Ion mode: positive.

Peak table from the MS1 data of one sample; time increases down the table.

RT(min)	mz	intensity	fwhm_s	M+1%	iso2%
17.39	588.499	5.5e1	5	-	-
17.39	716.642	5.2e1	3	-	-
17.39	549.476	4.8e1	9	-	-
17.39	732.666	3.9e1	5	-	-
17.39	547.463	3.8e1	9	-	-
17.39	566.859	2.3e1	4	-	-
17.39	186.146	1.9e1	13	-	-
17.40	690.628	7.1e1	6	-	-
17.40	554.526	6.1e1	14	-	-
17.40	561.474	4.3e1	10	-	-
17.40	413.245	4.1e1	13	-	-
17.40	215.116	2.8e1	5	-	-
17.40	509.441	2.0e1	3	-	-
17.40	521.458	1.5e1	3	-	-
17.41	702.619	5.3e1	5	-	-
17.41	574.492	4.7e1	7	-	-
17.41	627.503	3.7e1	6	-	-
17.41	182.184	3.1e1	4	-	-
17.41	493.424	1.7e1	5	-	-
17.41	634.814	1.5e1	5	-	-
17.42	548.470	6.5e1	5	-	-
17.42	619.547	6.0e1	13	-	-
17.42	700.616	4.1e1	3	-	-
17.42	687.600	3.7e1	7	-	-
17.42	420.307	1.6e1	3	-	-
17.43	568.537	7.1e1	7	-	-
17.43	536.477	5.3e1	7	-	-
17.43	670.585	4.2e1	4	-	-
17.43	611.584	3.8e1	8	-	-
17.43	512.483	2.9e1	4	-	-
17.43	504.420	1.8e1	4	-	-
17.44	602.510	7.2e1	11	-	-
17.44	813.419	7.0e1	3	58	-
17.44	642.547	5.4e1	7	-	-
17.44	591.509	5.4e1	4	-	-
17.44	598.580	4.1e1	5	-	-
17.44	651.605	3.7e1	4	-	-
17.44	519.425	2.0e1	4	-	-
17.45	754.349	6.6e1	3	-	-
17.45	551.492	4.9e1	15	-	-
17.45	563.486	4.4e1	12	-	-
17.45	839.391	4.3e1	3	-	-
17.45	725.364	3.8e1	3	-	-
17.45	673.612	2.9e1	4	-	-
17.45	652.610	7.7e1	12	-	-
17.45	833.396	7.2e1	4	-	-
17.45	674.604	6.8e1	8	-	-
17.45	637.582	5.4e1	5	-	-
17.45	522.468	4.5e1	11	-	-
17.46	574.485	5.8e1	5	-	-
17.46	617.521	5.7e1	12	-	-
17.46	560.470	5.0e1	11	-	-
17.46	577.508	4.8e1	3	-	-
17.46	146.984	2.9e1	4	-	-
17.46	742.650	2.8e1	7	-	-
17.46	541.518	2.5e1	5	-	-
17.47	676.618	7.4e1	12	-	-
17.47	362.902	3.5e1	4	-	-
17.47	719.673	2.7e1	9	-	-
17.47	217.101	2.0e1	5	-	-
17.48	441.275	5.9e1	14	34	-
17.48	605.530	5.9e1	9	-	-
17.48	649.602	4.8e1	4	-	-
17.48	535.458	4.1e1	4	-	-
17.48	671.567	3.6e1	6	-	-
17.48	744.656	3.2e1	5	-	-
17.48	754.645	2.3e1	4	-	-
17.48	507.434	2.1e1	5	-	-
17.48	566.841	2.1e1	5	-	-
17.48	502.403	1.5e1	9	-	-
17.49	548.476	5.4e1	9	-	-
17.49	273.158	5.4e1	13	-	-
17.49	645.563	4.9e1	3	-	-
17.50	536.469	7.0e1	7	-	-
17.50	589.499	5.0e1	21	-	-
17.50	670.567	4.9e1	4	-	-
17.50	627.530	4.3e1	3	-	-
17.50	707.570	2.7e1	3	-	-
17.50	197.977	1.6e1	3	-	-
17.50	961.472	1.5e1	4	-	-
17.50	540.510	6.1e1	14	-	-
17.50	698.587	3.1e1	4	-	-
17.50	547.461	3.1e1	6	-	-
17.51	638.593	8.0e1	9	-	-
17.51	616.521	7.0e1	7	-	-
17.51	588.502	6.6e1	11	-	-
17.51	672.586	5.9e1	25	-	-
17.51	526.493	5.3e1	14	-	-
17.51	601.488	5.1e1	8	-	-
17.51	522.462	5.0e1	6	-	-
17.51	686.590	4.9e1	4	-	-
17.51	534.466	4.2e1	3	-	-
17.51	703.620	4.1e1	5	-	-
17.51	498.872	2.5e1	3	-	-
17.51	959.477	2.2e1	11	-	-
17.51	468.424	1.8e1	9	-	-
17.52	635.568	6.1e1	4	-	-
17.52	704.637	5.7e1	4	-	-
17.52	708.656	3.5e1	5	-	-
17.52	569.546	3.1e1	7	-	-
17.52	401.908	2.9e1	3	-	-
17.52	532.443	2.8e1	7	-	-
17.52	484.449	2.7e1	5	-	-
17.52	443.281	2.2e1	5	-	-
17.52	102.093	2.0e1	4	-	-
17.52	492.416	2.0e1	4	-	-
17.53	630.542	7.6e1	8	-	-
17.53	690.614	7.4e1	9	-	-
17.53	652.619	6.6e1	8	-	-
17.53	430.893	5.9e1	7	-	-
17.53	574.494	5.1e1	8	-	-
17.53	659.581	4.1e1	8	-	-
17.53	697.584	3.2e1	5	-	-
17.53	523.470	3.2e1	9	-	-
17.54	554.525	6.7e1	3	-	-
17.54	656.545	5.0e1	5	-	-
17.54	520.450	4.2e1	10	-	-
17.54	508.440	4.1e1	8	-	-
17.54	684.576	3.7e1	5	-	-
17.54	545.435	2.3e1	4	-	-
17.54	508.900	1.5e1	4	-	-
17.55	678.620	7.5e1	9	-	-
17.55	564.502	7.3e1	18	-	-
17.55	576.508	7.3e1	7	-	-
17.55	644.551	6.7e1	7	-	-
17.55	688.612	6.4e1	11	-	-
17.55	603.508	5.8e1	6	-	-
17.55	614.513	5.5e1	9	-	-
17.55	1021.571	4.9e1	4	-	-
17.55	525.488	3.1e1	4	-	-
17.55	486.237	2.2e1	7	-	-
17.56	624.591	8.0e1	4	-	-
17.56	565.502	6.1e1	10	-	-
17.56	591.519	5.7e1	17	-	-
17.56	642.538	5.0e1	9	-	-
17.56	575.492	4.1e1	7	-	-
17.56	661.588	4.1e1	5	-	-
17.56	583.551	4.0e1	4	-	-
17.56	561.463	3.6e1	2	-	-
17.56	730.641	3.6e1	4	-	-
17.56	722.675	3.4e1	3	-	-
17.56	558.454	2.8e1	4	-	-
17.56	541.509	2.5e1	6	-	-
17.56	518.421	2.4e1	10	-	-
17.56	742.635	2.4e1	5	-	-
17.56	493.417	2.1e1	6	-	-
17.56	507.425	1.9e1	3	-	-
17.56	536.475	4.7e1	4	-	-
17.56	637.598	4.5e1	6	-	-
17.56	570.461	3.2e1	2	-	-
17.56	519.418	3.1e1	5	-	-
17.56	555.518	3.1e1	9	-	-
17.56	745.582	2.2e1	4	-	-
17.57	674.591	6.7e1	4	-	-
17.57	510.470	3.9e1	3	-	-
17.57	534.461	3.8e1	5	-	-
17.57	679.626	3.7e1	7	-	-
17.57	673.574	3.7e1	3	-	-
17.57	687.607	3.6e1	5	-	-
17.57	653.621	3.2e1	6	-	-
17.57	685.566	2.5e1	4	-	-
17.57	421.306	2.1e1	4	-	-
17.58	602.509	7.2e1	3	60	-
17.58	579.517	7.1e1	23	-	-
17.58	522.458	5.1e1	4	-	-
17.58	129.990	4.8e1	14	-	-
17.58	704.646	3.9e1	5	-	-
17.58	600.501	3.9e1	6	-	-
17.58	512.479	3.7e1	4	-	-
17.58	492.422	1.6e1	4	-	-
17.59	622.579	8.1e1	3	-	-
17.59	616.530	7.5e1	11	-	-
17.59	688.594	5.9e1	9	-	-
17.59	182.189	4.2e1	4	-	-
17.59	521.441	2.7e1	6	-	-
17.59	455.273	1.5e1	7	-	-
17.60	570.557	2.8e1	5	-	-
17.60	482.432	2.4e1	5	-	-
17.61	554.521	6.4e1	4	-	-
17.61	105.959	5.1e1	4	-	-
17.61	548.470	5.0e1	6	-	-
17.61	622.394	4.1e1	5	-	-
17.61	102.132	3.9e1	8	-	-
17.61	102.094	2.5e1	9	-	-
17.61	773.731	2.2e1	3	-	-
17.61	509.442	2.2e1	4	-	-
17.61	530.799	3.2e1	15	-	-
17.61	766.672	2.8e1	4	-	-
17.61	715.639	2.3e1	4	-	-
17.62	741.813	4.2e1	3	-	-
17.62	539.493	4.0e1	4	-	-
17.62	197.973	2.3e1	5	-	-
17.62	523.455	2.0e1	4	-	-
17.62	681.653	1.6e1	3	-	-
17.63	685.574	2.0e1	4	-	-
17.63	1007.637	1.6e1	5	-	-
17.64	675.590	3.8e1	4	-	-
17.64	902.648	2.9e1	5	-	-
17.65	621.378	6.6e1	6	-	-
17.65	666.757	4.1e1	8	-	-
17.65	714.602	3.8e1	6	-	-
17.65	530.807	3.0e1	7	-	-
17.65	326.865	3.0e1	7	-	-
17.65	1113.642	2.9e1	5	-	-
17.65	547.459	2.6e1	6	-	-
17.65	1249.632	1.5e1	4	-	-
17.66	654.562	4.7e1	6	-	-
17.66	1450.583	3.5e1	7	-	-
17.66	1210.617	3.4e1	7	-	-
17.66	229.137	3.4e1	6	-	-
17.67	938.675	5.2e1	5	-	-
17.67	602.505	5.2e1	5	-	-
17.67	1013.745	4.1e1	3	-	-
17.67	643.530	3.9e1	4	-	-
17.67	647.576	3.9e1	3	-	-
17.67	545.439	2.5e1	2	-	-
17.67	901.661	2.2e1	3	-	-
17.67	1310.532	1.5e1	4	-	-
17.67	802.716	7.1e1	12	-	-
17.67	652.602	6.6e1	10	-	-
17.67	680.601	6.4e1	4	-	-
17.67	605.851	6.0e1	7	-	-
17.67	734.736	5.6e1	4	-	-
17.67	1221.615	4.4e1	4	-	-
17.67	534.453	3.1e1	7	-	-
17.67	508.453	2.5e1	2	-	-
17.68	692.632	7.3e1	5	-	-
17.68	619.552	5.3e1	5	-	-
17.68	1006.668	4.9e1	5	-	-
17.68	700.599	4.4e1	7	-	-
17.68	1314.605	4.4e1	3	-	-
17.68	1221.643	3.7e1	10	-	-
17.68	1346.554	2.8e1	6	-	-
17.68	1285.661	2.6e1	6	-	-
17.68	583.544	2.6e1	5	-	-
17.68	525.480	1.9e1	5	-	-
17.69	1042.711	8.0e1	11	24	-
17.69	938.689	6.5e1	5	-	-
17.69	741.824	5.7e1	7	-	-
17.69	673.840	5.4e1	9	-	-
17.69	609.418	4.3e1	4	-	-
17.69	536.470	4.2e1	5	-	-
17.69	909.696	3.3e1	5	-	-
17.69	1217.685	2.7e1	6	-	-
17.69	431.892	2.5e1	4	-	-
17.70	1178.678	5.4e1	8	-	-
17.70	554.527	5.4e1	4	-	-
17.70	1246.648	4.5e1	6	37	-
17.70	1013.728	4.3e1	3	-	-
17.70	612.576	4.2e1	5	-	-
17.70	615.516	3.7e1	3	-	-
17.70	1142.626	3.6e1	11	-	-
17.70	1149.691	3.4e1	10	-	-
17.70	1382.604	3.2e1	4	-	-
17.71	674.586	7.1e1	4	-	-
17.71	809.786	6.5e1	9	-	-
17.71	877.764	5.2e1	3	-	-
17.71	629.511	4.4e1	9	-	-
17.71	526.491	3.7e1	9	-	-
17.71	685.588	2.3e1	6	-	-
17.71	486.223	1.7e1	5	-	-
17.72	706.644	6.1e1	5	-	-
17.72	1110.693	6.0e1	4	-	-
17.72	537.876	5.0e1	12	-	-
17.72	617.519	4.9e1	6	-	-
17.72	742.632	3.1e1	5	-	-
17.72	786.738	3.0e1	6	-	-
17.72	496.443	2.6e1	6	-	-
17.72	833.581	2.2e1	4	-	-
17.72	803.721	2.0e1	4	-	-
17.72	544.443	1.9e1	5	-	-
17.72	469.896	7.7e1	13	-	-
17.72	666.597	6.6e1	3	-	-
17.72	660.589	6.5e1	4	-	-
17.72	576.506	6.2e1	8	-	-
17.72	686.594	5.8e1	6	-	-
17.72	609.431	4.7e1	6	-	-
17.72	1314.617	4.7e1	4	-	-
17.72	641.515	4.1e1	7	-	-
17.72	560.478	3.9e1	12	-	-
17.72	584.564	3.3e1	4	-	-
17.72	758.669	2.8e1	6	-	-
17.72	635.834	2.6e1	5	-	-
17.72	482.443	1.9e1	6	-	-
17.72	1654.535	1.7e1	4	-	-
17.73	688.601	6.4e1	7	-	-
17.73	644.558	6.2e1	7	-	-
17.73	536.482	4.8e1	8	-	-
17.73	945.744	4.7e1	6	-	-
17.73	645.556	4.4e1	10	-	-
17.73	524.472	4.2e1	9	-	-
17.73	413.251	3.4e1	4	-	-
17.73	703.809	2.6e1	4	-	-
17.74	590.516	7.7e1	7	-	-
17.74	674.599	6.2e1	5	-	-
17.74	595.548	6.1e1	6	-	-
17.74	649.596	5.3e1	9	-	-
17.74	628.518	5.0e1	14	-	-
17.74	548.474	4.2e1	3	-	-
17.74	684.579	4.1e1	6	-	-
17.74	744.659	3.5e1	5	-	-
17.74	1210.606	3.0e1	9	-	-
17.74	1285.628	2.8e1	5	-	-
17.74	773.731	2.7e1	5	-	-
17.74	326.864	2.4e1	3	-	-
17.74	1045.688	2.0e1	4	-	-
17.74	567.848	1.8e1	6	-	-
17.75	566.522	8.0e1	5	-	-
17.75	624.575	7.6e1	4	-	-
17.75	638.596	5.9e1	6	-	-
17.75	621.565	5.4e1	9	-	-
17.75	652.618	5.1e1	4	-	-
17.75	616.519	5.0e1	6	-	-
17.75	401.913	4.6e1	4	-	-
17.75	229.131	3.0e1	4	-	-
17.75	712.618	3.0e1	4	-	-
17.76	676.615	7.6e1	2	-	-
17.76	664.624	6.9e1	5	-	-
17.76	605.527	6.3e1	10	-	-
17.76	602.516	5.6e1	11	-	-
17.76	538.497	5.1e1	8	-	-
17.76	510.459	3.9e1	4	-	-
17.76	626.506	3.2e1	6	-	-
17.76	546.462	3.2e1	7	-	-
17.76	508.452	3.1e1	4	-	-
17.76	559.454	2.9e1	4	-	-
17.76	547.462	2.8e1	4	-	-
17.76	745.583	2.4e1	5	-	-
17.76	542.527	2.4e1	7	-	-
17.76	519.421	2.0e1	6	-	-
17.76	1249.618	1.6e1	4	-	-
17.77	644.547	6.9e1	6	-	-
17.77	619.542	6.0e1	5	-	-
17.77	615.501	5.3e1	4	-	-
17.77	588.501	5.3e1	9	-	-
17.77	670.562	4.9e1	8	-	-
17.77	700.614	4.6e1	7	-	-
17.77	643.546	3.6e1	3	-	-
17.78	690.617	7.0e1	7	-	-
17.78	617.528	6.1e1	7	-	-
17.78	741.805	5.8e1	4	-	-
17.78	603.509	5.7e1	2	-	-
17.78	708.636	5.3e1	4	-	-
17.78	642.538	4.6e1	5	-	-
17.78	567.521	4.6e1	6	-	-
17.78	570.537	3.6e1	5	-	-
17.78	659.574	3.5e1	6	-	-
17.78	539.490	3.5e1	6	-	-
17.78	520.447	3.3e1	5	-	-
17.78	521.445	3.2e1	3	-	-
17.78	506.426	2.2e1	6	-	-
17.78	578.519	7.5e1	12	-	-
17.78	630.542	6.0e1	8	-	-
17.78	602.505	5.8e1	5	-	-
17.78	550.497	5.8e1	7	-	-
17.78	577.492	5.1e1	5	-	-
17.78	554.526	5.1e1	3	-	-
17.78	627.513	4.2e1	5	-	-
17.78	549.468	4.1e1	7	-	-
17.78	679.613	3.9e1	3	-	-
17.78	703.596	3.2e1	6	-	-
17.79	647.569	5.6e1	3	-	-
17.79	413.245	4.1e1	2	-	-
17.82	308.879	8.1e1	2	-	-
17.82	100.017	6.2e1	2	-	-
17.82	190.976	5.7e1	2	-	-
17.82	102.514	4.8e1	3	-	-
17.82	463.774	3.3e1	3	-	-
17.83	467.242	6.9e1	3	-	-
17.83	117.964	5.2e1	4	-	-
17.83	178.989	3.9e1	3	-	-
17.83	224.983	3.3e1	4	-	-
17.83	158.003	6.6e1	5	-	-
17.83	108.969	2.3e1	6	-	-
17.84	137.968	5.3e1	3	-	-
17.84	183.960	3.9e1	6	-	-
17.84	520.682	2.6e1	4	-	-
17.86	165.981	7.0e1	4	-	-
17.86	370.813	3.9e1	6	-	-
17.86	110.521	2.7e1	6	-	-
17.87	171.991	3.4e1	4	-	-
17.88	239.882	7.5e1	6	-	-
17.88	353.817	7.1e1	4	-	-
17.88	341.794	6.9e1	3	-	-
17.88	314.800	3.2e1	3	-	-
17.88	342.792	2.9e1	4	-	-
17.88	214.882	2.5e1	5	-	-
17.88	131.933	7.4e1	4	-	-
17.88	396.724	6.2e1	3	-	-
17.88	283.903	2.7e1	4	-	-
17.88	212.881	2.6e1	4	-	-
17.88	526.649	1.7e1	4	-	-
17.89	172.955	5.6e1	5	-	-
17.89	446.686	2.9e1	4	-	-
17.89	371.811	2.3e1	5	-	-
17.90	143.044	1.8e1	5	-	-
17.91	169.977	6.4e1	12	-	-
17.91	112.961	5.4e1	11	-	-
17.92	262.849	3.2e1	4	-	-
17.92	110.525	3.1e1	11	-	-
